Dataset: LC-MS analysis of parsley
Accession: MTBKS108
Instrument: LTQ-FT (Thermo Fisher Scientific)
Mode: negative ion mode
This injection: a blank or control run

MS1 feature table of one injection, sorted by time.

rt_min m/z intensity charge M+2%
70.04 425.1616 7.8e2 - -
70.09 552.7108 2.4e3 - -
70.09 460.5963 7.7e2 - -
70.09 451.0737 7.7e2 - -
70.09 506.1053 7.4e2 - -
70.13 560.1694 8.2e2 - -
70.13 802.5594 8.0e2 - -
70.18 491.1332 1.4e3 - -
70.18 554.1348 9.3e2 - -
70.23 552.7393 2.3e3 - -
70.23 502.4909 1.5e3 - -
70.23 368.4946 1.3e3 - -
70.23 325.1432 1.3e3 - -
70.23 493.1299 1.2e3 - -
70.23 345.4620 1.1e3 - -
70.23 394.8154 1.0e3 - -
70.23 359.2619 9.0e2 - -
70.23 425.1855 7.4e2 - -
70.27 345.2278 7.9e2 - -
70.32 494.1234 2.0e3 - -
70.32 425.1700 7.5e2 - -
70.32 690.8683 7.2e2 - -
70.32 431.2102 7.0e2 - -
70.41 368.4903 9.1e2 - -
70.41 325.1391 7.6e2 - -
70.46 518.0913 1.5e3 - -
70.46 785.4507 9.8e2 - -
70.51 453.2524 2.1e3 1 -
70.51 789.5758 1.5e3 - -
70.51 502.4614 1.2e3 - -
70.51 345.4463 9.6e2 - -
70.60 1381.7566 1.8e3 - -
70.60 963.5445 8.7e2 - -
70.60 276.3628 7.4e2 - -
70.65 789.5989 1.8e3 - -
70.65 347.2259 1.8e3 - -
70.65 389.2727 1.5e3 - -
70.65 325.1323 1.1e3 - -
70.65 921.1881 1.1e3 - -
70.65 502.4811 1.0e3 - -
70.70 552.7193 2.5e3 - -
70.70 502.4748 1.4e3 - -
70.70 518.0927 1.3e3 - -
70.70 353.2150 1.0e3 - -
70.74 425.1722 9.3e2 - -
70.74 449.2213 8.1e2 - -
70.79 391.2883 2.0e3 - -
70.79 450.2258 7.7e2 - -
70.79 376.9847 7.0e2 - -
70.84 292.9827 1.3e3 - -
70.84 406.2709 1.2e3 - -
70.84 325.1421 8.8e2 - -
70.88 389.2361 1.5e3 - -
70.88 520.0908 1.2e3 - -
70.88 559.8879 8.5e2 - -
70.88 747.8711 7.3e2 - -
70.93 493.1300 8.4e2 - -
70.98 345.4522 1.5e3 - -
70.98 368.4823 1.2e3 - -
70.98 394.8021 9.9e2 - -
70.98 448.2618 7.7e2 - -
71.02 518.0919 1.3e3 - -
71.02 519.5900 1.3e3 - -
71.02 359.2622 9.4e2 - -
71.07 417.2312 2.0e3 - -
71.07 408.2865 8.1e2 - -
71.12 371.2255 1.2e3 - -
71.17 690.9214 2.6e3 - -
71.17 552.7406 2.4e3 - -
71.17 789.6221 1.7e3 - -
71.17 1105.4521 1.6e3 - -
71.17 502.4905 1.5e3 - -
71.17 325.1440 1.1e3 - -
71.22 301.1208 8.3e2 - -
71.22 460.6179 7.0e2 - -
71.26 425.1872 8.4e2 - -
71.26 520.9699 8.0e2 - -
71.26 551.1388 7.6e2 - -
71.26 395.8888 7.2e2 - -
71.31 303.1995 2.0e3 - -
71.36 504.1090 8.0e2 - -
71.36 517.5958 7.3e2 - -
71.40 357.2465 1.5e3 - -
71.40 419.2470 1.4e3 1 -
71.40 921.2092 1.0e3 - -
71.40 502.4989 7.3e2 - -
71.40 540.9748 6.9e2 - -
71.50 690.9379 2.3e3 - -
71.50 270.2073 1.1e3 - -
71.50 221.8425 1.1e3 - -
71.50 522.9645 1.0e3 - -
71.50 345.2281 9.7e2 - -
71.50 527.0749 8.7e2 - -
71.50 506.1058 8.4e2 - -
71.54 368.4877 1.3e3 - -
71.54 371.2252 1.2e3 - -
71.54 325.1364 1.0e3 - -
71.54 554.1345 8.3e2 - -
71.59 551.1453 9.3e2 - -
71.64 690.8944 2.6e3 - -
71.64 552.7225 2.4e3 - -
71.64 518.0915 1.4e3 - -
71.64 502.4746 1.3e3 - -
71.64 368.4828 1.2e3 - -
71.64 345.4536 1.2e3 - -
71.69 786.4438 1.4e3 - -
71.69 921.1956 1.3e3 - -
71.69 345.4585 1.2e3 - -
71.69 404.2551 9.2e2 - -
71.69 460.6084 8.9e2 - -
71.78 303.1996 2.2e3 - -
71.78 325.1319 9.8e2 - -
71.78 391.2336 6.8e2 - -
71.83 449.2210 8.6e2 - -
71.83 451.0730 7.7e2 - -
71.83 361.2229 7.1e2 - -
71.88 552.7304 2.5e3 - -
71.88 785.4506 1.3e3 - -
71.88 394.8065 9.9e2 - -
71.92 552.7165 2.0e3 - -
71.92 439.2730 7.6e2 - -
71.97 614.1286 2.5e3 - -
71.97 552.7025 1.9e3 - -
71.97 842.1177 7.9e2 - -
72.02 502.4673 1.1e3 - -
72.02 802.5602 7.1e2 - -
72.06 325.1379 9.4e2 - -
72.11 1381.7572 1.7e3 - -
72.11 419.2467 1.1e3 - -
72.11 327.1450 9.0e2 - -
72.16 690.8951 2.0e3 - -
72.16 574.9569 1.0e3 - -
72.16 493.1301 9.5e2 - -
72.16 443.2235 9.3e2 - -
72.20 530.9668 2.5e3 - -
72.20 470.2428 1.4e3 - -
72.20 570.1982 1.3e3 - -
72.20 373.2413 9.3e2 - -
72.20 438.2527 7.5e2 - -
72.20 421.1420 7.3e2 - -
72.25 431.1712 1.6e3 - -
72.25 371.2255 1.1e3 - -
72.25 452.2320 8.7e2 - -
72.25 548.0043 7.8e2 - -
72.25 546.0072 7.3e2 - -
72.30 453.2708 1.7e3 - -
72.30 389.2359 1.4e3 - -
72.30 749.4296 9.9e2 - -
72.34 422.2579 1.4e3 - -
72.34 538.0956 1.2e3 - -
72.34 536.0985 9.3e2 - -
72.34 550.0779 9.3e2 - -
72.34 325.1378 9.3e2 - -
72.34 327.6899 8.3e2 - -
72.34 425.2124 8.2e2 - -
72.34 449.3818 8.0e2 - -
72.34 570.0847 6.9e2 - -
72.39 614.1629 2.5e3 - -
72.39 690.9319 2.1e3 - -
72.39 502.4980 1.1e3 - -
72.39 738.5071 9.6e2 - -
72.39 522.1006 8.6e2 - -
72.39 519.9655 7.3e2 - -
72.44 690.9516 1.9e3 - -
72.44 614.1755 1.7e3 - -
72.44 741.4697 1.5e3 1 -
72.44 317.2150 1.4e3 - -
72.44 552.7587 1.4e3 - -
72.44 467.2317 1.1e3 - -
72.44 325.1518 7.4e2 - -
72.48 395.2388 9.7e2 - -
72.53 520.0846 1.0e3 - -
72.53 404.2553 9.0e2 - -
72.58 403.2161 7.3e2 - -
72.62 552.7278 2.5e3 - -
72.62 784.4481 2.4e3 - -
72.62 504.1092 7.0e2 - -
72.71 394.8144 1.3e3 - -
72.75 375.2567 1.3e3 - -
72.75 353.2152 1.1e3 - -
72.80 932.3591 2.3e3 - -
72.80 494.1235 2.1e3 - -
73.07 251.0813 2.2e3 - -
73.11 251.0849 1.8e3 - -
73.14 251.0578 2.3e3 - -
73.18 251.0813 2.6e3 - -
73.18 251.0599 2.1e3 - -
73.21 251.0384 2.5e3 - -
73.40 491.1329 1.8e3 - -
73.40 368.4944 1.7e3 - -
73.44 494.1236 2.2e3 - -
73.62 357.2464 1.6e3 - -
73.66 353.2150 1.3e3 - -
73.66 419.2467 1.1e3 - -
73.66 409.2437 8.7e2 - -
73.71 552.7403 2.4e3 - -
73.71 785.4498 1.3e3 - -
73.75 453.2524 2.2e3 - -
73.75 552.7326 2.1e3 - -
73.75 493.1301 1.0e3 - -
73.75 379.2519 7.8e2 - -
73.75 450.2257 7.7e2 - -
73.79 389.2362 1.5e3 - -
73.79 325.1306 9.6e2 - -
73.79 339.2357 8.9e2 - -
73.79 219.8451 7.3e2 - -
73.83 638.9526 1.4e3 - -
73.83 518.5914 7.1e2 - -
73.83 842.1183 6.9e2 - -
73.88 552.7130 2.6e3 - -
73.88 502.4646 1.4e3 - -
73.88 752.5656 8.2e2 - -
73.88 411.2336 7.8e2 - -
73.88 614.1051 7.4e2 - -
73.92 789.5815 2.2e3 - -
73.92 391.2336 9.9e2 - -
73.97 345.4552 1.1e3 - -
74.01 789.5969 2.0e3 - -
74.01 502.4716 1.4e3 - -
74.01 345.4518 1.0e3 - -
74.01 425.1690 9.9e2 - -
74.01 449.3820 9.6e2 - -
74.01 401.2363 7.4e2 - -
74.01 251.2395 7.1e2 - -
74.11 1105.4229 1.9e3 - -
74.11 963.5450 9.9e2 - -
74.11 520.9702 9.0e2 - -
74.11 280.9829 8.5e2 - -
74.11 506.1061 8.1e2 - -
74.11 436.2452 8.0e2 - -
74.15 518.0928 1.7e3 - -
74.15 467.2318 1.6e3 - -
74.15 520.0906 1.2e3 - -
74.15 397.2544 7.2e2 - -
74.19 1105.4367 1.8e3 - -
74.19 345.4598 1.1e3 - -
74.19 694.9557 7.5e2 - -
74.19 263.2040 7.3e2 - -
74.24 409.2436 7.0e2 - -
74.28 404.2550 1.0e3 - -
74.28 520.1037 9.0e2 - -
74.33 323.1498 1.3e3 - -
74.33 375.2933 8.8e2 - -
74.33 325.1387 8.4e2 - -
74.33 425.1805 8.3e2 - -
74.37 518.0920 1.7e3 - -
74.37 219.8453 1.0e3 - -
74.37 460.6194 9.5e2 - -
74.37 394.8172 7.6e2 - -
74.42 690.9279 2.5e3 - -
74.42 614.1607 2.4e3 - -
74.42 303.2168 7.0e2 - -
74.46 502.5066 1.3e3 - -
74.46 323.1502 8.2e2 - -
74.46 361.2777 7.4e2 - -
74.51 359.2619 1.3e3 - -
74.51 325.1445 1.1e3 - -
74.51 572.9612 9.3e2 - -
74.55 345.2279 9.9e2 - -
74.55 551.1451 7.4e2 - -
74.60 1105.4590 1.8e3 - -
74.60 590.9714 1.1e3 - -
74.60 921.2190 1.1e3 - -
74.64 690.9199 2.6e3 - -
74.64 789.6218 1.6e3 - -
74.64 345.4637 1.1e3 - -
74.64 425.1857 7.9e2 - -
74.69 614.1543 2.6e3 - -
74.69 552.7398 2.5e3 - -
74.69 502.4919 1.3e3 - -
74.69 368.4943 1.1e3 - -
74.69 303.2176 9.2e2 - -
74.74 469.3645 1.2e3 - -
74.74 397.2544 9.2e2 - -
74.74 527.0749 8.3e2 - -
74.78 565.6138 7.4e2 - -
74.83 359.2620 1.4e3 - -
74.87 614.1829 2.5e3 - -
74.87 601.3227 1.9e3 - -
74.92 325.1484 1.1e3 - -
74.92 396.9911 6.8e2 - -
75.06 745.5457 9.4e2 - -
75.06 559.8891 8.9e2 - -
75.10 614.1750 1.3e3 - -
75.10 219.8456 7.7e2 - -
75.20 493.1301 9.7e2 - -
75.20 614.1209 7.2e2 - -
75.24 614.1390 2.1e3 - -
75.24 423.2781 7.6e2 - -
75.29 394.8233 9.4e2 - -
75.29 460.6223 8.6e2 - -
75.29 483.1830 7.0e2 - -
75.34 552.7381 2.1e3 - -
75.34 750.9943 9.4e2 - -
75.34 219.8451 8.7e2 - -
75.34 393.2230 7.4e2 - -
75.38 252.0747 1.8e3 - -
75.38 1105.4660 1.7e3 - -
75.38 789.6223 1.6e3 - -
75.38 921.2223 1.1e3 - -
75.38 560.1693 8.7e2 - -
75.43 409.2440 9.7e2 - -
75.43 438.2527 8.2e2 - -
75.48 552.7543 1.9e3 - -
75.52 1105.4408 1.8e3 - -
75.52 518.0925 1.5e3 - -
75.52 325.1408 1.0e3 - -
75.57 552.7308 2.1e3 - -
75.57 502.4828 1.4e3 - -
75.57 345.4566 1.3e3 - -
75.57 590.9714 1.1e3 - -
75.62 572.9611 1.5e3 - -
75.62 551.1447 1.1e3 - -
75.62 528.9717 9.8e2 - -
75.66 517.4726 7.8e2 - -
75.66 564.2794 7.5e2 - -
75.71 1105.4658 1.8e3 - -
75.71 842.1186 8.0e2 - -
75.76 522.1006 7.7e2 - -
75.76 393.2675 7.7e2 - -
75.80 424.2734 7.9e2 - -
75.80 519.9646 7.4e2 - -
75.85 690.9096 2.6e3 - -
75.85 375.2569 8.9e2 - -
75.85 620.1804 8.8e2 - -
75.94 614.1753 2.1e3 - -
75.94 518.0925 1.4e3 - -
75.99 345.4663 9.8e2 - -
75.99 460.6233 7.8e2 - -
76.03 552.7451 2.2e3 - -
76.03 325.1464 9.4e2 - -
76.03 551.1452 7.1e2 - -
76.08 690.9288 2.6e3 - -
76.08 502.4955 1.3e3 - -
76.08 345.4693 1.1e3 - -
76.08 921.2272 1.1e3 - -
76.08 1106.5533 9.6e2 - -
76.08 394.8214 8.1e2 - -
76.13 404.2554 1.4e3 - -
76.13 408.2865 9.8e2 - -
76.13 520.9692 7.8e2 - -
76.17 789.6262 1.7e3 - -
76.17 518.0922 1.3e3 - -
76.22 614.1618 2.4e3 - -
76.22 252.0747 1.5e3 - -
76.22 359.2619 1.4e3 - -
76.22 921.2362 1.1e3 - -
76.22 280.9827 8.3e2 - -
76.22 425.1917 8.2e2 - -
76.22 739.5097 6.8e2 - -
76.27 750.9938 7.8e2 - -
76.31 343.2120 9.4e2 - -
76.31 325.1512 8.0e2 - -
76.31 303.2178 6.9e2 - -
76.36 1105.4860 1.6e3 - -
76.36 789.6424 1.4e3 - -
76.36 502.4983 1.1e3 - -
76.36 491.1328 1.1e3 - -
76.41 528.9713 7.1e2 - -
76.41 361.2775 7.0e2 - -
76.45 325.1427 9.9e2 - -
76.45 361.2228 6.9e2 - -
76.50 394.8119 8.2e2 - -
76.50 493.1302 7.1e2 - -
76.55 252.0746 1.5e3 - -
76.55 742.4732 1.2e3 - -
76.55 527.0762 8.5e2 - -
76.55 429.2439 7.9e2 - -
76.55 251.2420 7.4e2 - -
76.59 359.2621 1.8e3 - -
76.64 590.9715 1.4e3 - -
76.69 690.8963 2.5e3 - -
76.69 572.9613 1.7e3 - -
76.69 219.8457 8.7e2 - -
76.69 564.2807 7.4e2 - -
76.73 520.0895 1.1e3 - -
76.73 921.1608 1.1e3 - -
76.73 803.5633 7.3e2 - -
76.78 492.3542 9.7e2 - -
76.83 406.2709 1.3e3 - -
76.83 521.0959 6.8e2 - -
76.87 552.7276 2.5e3 - -
76.87 789.5963 2.1e3 - -
76.87 1105.4245 1.8e3 - -
76.87 502.4806 1.6e3 - -
76.87 368.4844 1.2e3 - -
76.87 345.4564 1.2e3 - -
76.87 325.1339 1.2e3 - -
76.87 404.2552 1.0e3 - -
76.87 394.8051 9.1e2 - -
76.87 491.1330 8.3e2 - -
76.92 357.2465 2.0e3 - -
76.92 342.9792 1.2e3 - -
76.92 393.2229 8.0e2 - -
76.97 552.7190 1.9e3 - -
76.97 570.1983 1.8e3 - -
76.97 1381.7722 1.7e3 - -
76.97 450.7900 9.8e2 - -
76.97 436.2450 8.3e2 - -
76.97 270.1343 7.6e2 - -
